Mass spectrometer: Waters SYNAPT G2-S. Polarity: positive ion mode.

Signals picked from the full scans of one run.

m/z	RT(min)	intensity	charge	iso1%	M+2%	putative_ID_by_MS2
800.517	14.29	1.9e5	1	45	-	C44H76NNaO8P+
842.507	14.29	1.8e5	1	47	27
643.283	14.29	1.8e5	1	29	-
778.534	14.29	1.4e5	1	44	-
822.542	14.29	1.0e5	1	40	-
546.351	14.29	9.7e4	1	28	-	LPC 18:0, C26H54NO7P [M+Na]+
776.517	14.29	9.6e4	1	44	-
816.491	14.29	3.6e4	1	64	-
767.459	14.29	3.3e4	1	54	22
577.346	14.29	3.0e4	-	-	-
665.264	14.29	3.0e4	1	30	-
685.432	14.29	2.4e4	1	53	-
818.562	14.29	2.4e4	1	46	-
518.319	14.29	2.2e4	-	-	-
798.562	14.29	2.1e4	1	26	-
647.500	14.29	1.9e4	-	-	-
750.501	14.29	1.9e4	1	50	-
836.534	14.29	1.8e4	1	46	-
726.466	14.29	1.8e4	-	-	-
611.362	14.29	1.4e4	-	-	-
747.490	14.29	1.4e4	1	56	-
773.506	14.29	1.3e4	-	-	-
824.568	14.29	1.1e4	-	-	-
741.444	14.29	9.4e3	-	-	-
783.434	14.29	9.4e3	1	41	-
804.550	14.38	7.5e5	1	47	-	PC 38:7, C46H78NO8P [M+H]+
603.290	14.38	1.3e5	1	29	6
754.534	14.38	7.8e4	1	58	-
361.273	14.38	3.9e4	1	26	-
799.554	14.38	2.2e4	-	-	-
792.490	14.38	2.0e4	1	58	-
585.279	14.38	1.5e4	1	31	-
796.582	14.38	1.4e4	1	49	15
681.238	14.38	1.4e4	-	-	-
621.300	14.44	1.8e4	-	-	-
281.051	14.50	1.3e4	-	-	-
579.267	14.59	3.6e4	1	31	-
385.272	14.59	1.9e4	-	-	-
539.274	14.59	1.8e4	1	35	-
774.560	14.59	1.3e4	-	-	-
